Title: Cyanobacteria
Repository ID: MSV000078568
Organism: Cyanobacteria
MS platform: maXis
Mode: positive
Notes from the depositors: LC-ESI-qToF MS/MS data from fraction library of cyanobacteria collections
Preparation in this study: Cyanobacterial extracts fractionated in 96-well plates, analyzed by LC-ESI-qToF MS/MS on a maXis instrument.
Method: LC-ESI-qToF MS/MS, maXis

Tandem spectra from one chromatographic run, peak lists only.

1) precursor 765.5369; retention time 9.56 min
Abundant, >50% | 763.495, 469.278, 761.476, 762.496, 537.303
Less abundant, 10-50% | 288.922, 158.962, 313.276, 538.308, 470.283, 226.948, 492.877, 447.292, 211.206, 273.261, 383.129, 522.592, 495.298, 762.414, 508.600, 285.237, 165.119

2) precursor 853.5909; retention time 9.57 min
Abundant, >50% | 782.523, 509.267, 803.486, 804.480, 804.559, 783.513, 553.306, 716.291, 414.169, 273.061, 468.268
Less abundant, 10-50% | 165.158, 386.189, 642.359, 781.606, 397.350, 651.393, 695.407, 713.545, 763.159, 268.959, 299.071

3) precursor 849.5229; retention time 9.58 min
Abundant, >50% | 281.063, 781.512, 509.269, 804.474, 553.279, 554.301, 693.414, 763.495, 849.529
Less abundant, 10-50% | 575.267, 362.927, 506.216, 541.290, 666.441, 170.094, 171.141, 158.960, 306.898, 307.229, 535.275, 542.194, 367.253

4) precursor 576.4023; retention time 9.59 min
Abundant, >50% | 285.237, 573.904, 574.415, 573.398, 166.093, 378.690, 304.900, 259.165, 573.826, 544.815, 498.287, 133.087, 333.186, 565.890, 179.147, 319.178, 530.136, 565.395, 371.890, 407.189, 572.325, 366.236

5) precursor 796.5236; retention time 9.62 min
Abundant, >50% | 607.375, 581.363, 226.952
Less abundant, 10-50% | 794.511, 500.102, 792.659, 313.269, 439.342, 489.651, 274.886, 424.889, 791.948, 344.313, 393.300, 171.103, 793.519, 160.849, 320.867, 211.204, 218.270, 214.118, 216.152

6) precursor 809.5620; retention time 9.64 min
Abundant, >50% | 807.517, 805.507, 806.511, 498.311
Less abundant, 10-50% | 226.950, 805.572, 602.848, 272.253, 194.107, 534.269, 808.039, 261.188, 222.150, 275.282, 637.288, 121.063, 780.488, 806.599, 184.895, 378.893, 580.722, 301.171

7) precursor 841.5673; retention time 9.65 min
Abundant, >50% | 226.951
Less abundant, 10-50% | 702.887, 430.917, 838.587, 634.862, 371.178, 262.188, 271.151, 839.495, 459.155, 573.380, 389.089, 549.737, 807.543, 546.309, 268.967, 294.942, 569.273, 469.541, 498.351, 625.393, 792.525

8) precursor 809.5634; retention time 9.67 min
Abundant, >50% | 807.519, 469.281
Less abundant, 10-50% | 226.952, 497.307, 807.396, 553.293, 723.414, 287.117, 464.071, 572.460, 171.134, 288.926, 519.397, 474.377, 458.081, 568.168, 100.098, 405.845, 615.494, 416.867, 568.738, 693.501

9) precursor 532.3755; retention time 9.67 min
Abundant, >50% | 529.393, 522.890, 166.093, 497.320, 530.368, 521.870, 391.719, 521.961, 433.708, 366.347
Less abundant, 10-50% | 204.090, 386.217, 304.863, 529.877, 380.796, 396.237, 133.087, 254.135, 483.348, 528.429, 530.510, 413.392

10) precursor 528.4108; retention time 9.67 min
Abundant, >50% | 232.129, 226.956, 526.820, 524.849, 270.316, 525.871
Less abundant, 10-50% | 496.295, 254.138, 159.980, 526.345, 419.239, 301.160, 485.358, 166.093, 507.547, 320.873, 474.373, 525.277, 200.950, 521.881, 525.615, 140.846

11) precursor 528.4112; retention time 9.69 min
Abundant, >50% | 226.952, 525.593, 175.960, 276.153, 518.885, 395.228, 524.858, 220.935
Less abundant, 10-50% | 188.107, 525.290, 177.112, 320.866, 485.384, 525.624, 433.331, 399.222, 115.085, 384.744, 519.184, 386.354, 215.161, 362.295

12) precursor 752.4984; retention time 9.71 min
Abundant, >50% | 563.348, 537.341, 564.349, 749.437
Less abundant, 10-50% | 497.317, 226.952, 678.974, 288.924, 618.851, 331.920, 201.131, 232.982, 711.384, 750.484, 467.352, 133.106, 750.549, 219.205, 127.961, 217.159, 676.280, 539.345

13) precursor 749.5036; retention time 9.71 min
Abundant, >50% | 216.141, 563.350, 537.344
Less abundant, 10-50% | 185.130, 372.908, 483.292, 747.506, 260.882, 710.380, 177.129, 309.057, 731.498, 218.135, 216.922, 362.924, 448.877, 693.355, 155.075, 499.484, 721.596, 226.953, 467.361

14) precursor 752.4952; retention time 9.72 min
Abundant, >50% | 563.360, 537.341, 750.497, 216.140, 749.475
Less abundant, 10-50% | 564.366, 226.952, 465.211, 538.349, 711.381, 497.298, 97.026, 674.403, 587.470, 731.105, 689.102, 692.487, 612.427, 577.814, 717.374, 227.199, 285.165

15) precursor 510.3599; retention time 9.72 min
Abundant, >50% | 508.583
Less abundant, 10-50% | 508.369, 465.380, 499.884, 494.294, 507.331, 314.245, 363.789, 274.995, 418.751, 397.260, 209.118, 443.250, 142.942, 227.202, 378.230, 508.421, 232.130, 361.167, 499.354, 411.473, 413.271

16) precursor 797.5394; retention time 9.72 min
Abundant, >50% | 795.531, 320.862, 777.444, 295.226, 329.241, 592.806, 321.868, 762.491, 421.381, 520.196, 465.215, 608.386, 795.373, 795.429, 211.094
Less abundant, 10-50% | 410.993, 583.314, 794.535, 306.275, 594.808, 749.764, 527.908

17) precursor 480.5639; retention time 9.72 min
Abundant, >50% | 441.304, 478.234, 184.989, 282.319, 260.985, 228.268, 295.209, 390.849, 221.145, 436.955, 369.749, 376.282, 189.162, 413.684, 422.738, 121.028, 217.042, 334.412, 478.004, 277.177, 317.155, 345.906

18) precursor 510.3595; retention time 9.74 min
Abundant, >50% | 508.581
Low abundance, <10% | 507.789, 499.854, 507.853, 161.122, 478.879, 507.418, 280.310, 439.150, 486.815, 493.565, 329.239, 429.331, 508.257, 172.122, 441.311, 235.010, 232.133, 373.702, 393.917, 270.303, 438.954

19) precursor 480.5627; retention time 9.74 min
Abundant, >50% | 256.266, 341.219, 262.866, 478.539, 346.869, 300.670, 218.935, 242.928, 270.317, 475.068

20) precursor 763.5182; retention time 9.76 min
Abundant, >50% | 469.277, 317.207
Less abundant, 10-50% | 285.237, 535.284, 761.472, 564.471, 522.599, 467.374, 761.569, 185.039, 760.560, 690.781, 373.236, 470.278, 232.910, 375.808, 605.495, 226.950, 171.145, 291.199, 387.243, 484.172

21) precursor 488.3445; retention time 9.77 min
Abundant, >50% | 324.355, 362.720, 486.355, 486.462, 373.174, 352.810, 277.914, 485.287, 453.290, 352.900, 485.197, 486.802
Less abundant, 10-50% | 413.286, 485.350

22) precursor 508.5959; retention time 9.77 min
Abundant, >50% | 373.197, 369.822, 308.897, 230.124, 150.845, 506.272, 190.866, 256.273, 460.244, 382.733, 474.808, 506.447, 243.117, 402.745, 177.116, 493.570, 226.954, 489.167, 304.895, 306.889, 184.884, 301.136

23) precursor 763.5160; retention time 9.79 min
Abundant, >50% | 469.276, 285.238
Less abundant, 10-50% | 761.473, 625.462, 226.953, 535.284, 317.205, 497.303, 471.287, 286.235, 760.556, 705.958, 580.427, 557.877, 492.872, 95.082, 336.935, 470.282, 478.231, 488.833, 385.104, 611.449

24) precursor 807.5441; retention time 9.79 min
Abundant, >50% | 805.500
Less abundant, 10-50% | 681.412, 541.295, 469.275, 497.301, 549.269, 301.085, 682.433, 414.270, 721.449, 498.310, 551.267, 683.436, 556.327, 181.052, 625.389, 273.144, 680.439, 583.346, 238.104, 288.360, 471.216

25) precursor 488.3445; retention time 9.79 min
Abundant, >50% | 301.209, 478.331, 351.193, 486.509, 97.103, 232.127, 475.741, 200.060, 456.274, 485.335, 433.750, 485.381, 453.253, 450.081, 479.346, 313.171, 433.436, 481.265, 391.283

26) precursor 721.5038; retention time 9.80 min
Abundant, >50% | 717.524, 706.492, 586.410, 304.263, 635.401, 362.913, 703.454, 224.195, 227.014, 516.410, 477.248, 149.098, 421.901, 466.537, 226.064, 702.462, 226.959, 305.235, 575.135, 653.486, 686.963, 110.108

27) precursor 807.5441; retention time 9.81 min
Abundant, >50% | 805.510, 541.296, 413.270, 721.456, 497.311, 331.182
Less abundant, 10-50% | 469.275, 722.456, 226.946, 301.094, 680.452, 681.421, 158.967, 498.299, 789.524, 614.984, 682.413, 683.417, 712.429, 799.360, 414.264, 252.085

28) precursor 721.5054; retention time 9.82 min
Abundant, >50% | 443.105, 430.914, 226.950, 184.890, 467.200, 658.114, 330.249, 540.346, 635.370, 719.488, 171.143, 305.191, 641.416, 242.925, 466.228, 606.270, 671.490, 109.027, 533.485
Less abundant, 10-50% | 608.590, 490.371, 336.268

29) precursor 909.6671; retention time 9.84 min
Abundant, >50% | 522.594, 226.951
Less abundant, 10-50% | 838.504, 430.898, 634.867, 392.901, 906.534, 808.531, 174.931, 291.136, 523.611, 330.254, 729.702, 209.017, 481.193, 239.034, 393.015, 412.288, 575.487, 672.813, 702.865, 245.944

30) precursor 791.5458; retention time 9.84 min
Abundant, >50% | 469.273, 226.953
Less abundant, 10-50% | 158.963, 471.266, 761.464, 788.541, 189.131, 495.329, 563.328, 211.226, 211.206, 285.244, 607.500, 621.686, 654.761, 774.478, 319.234, 470.295, 362.928, 461.237, 611.387, 310.232
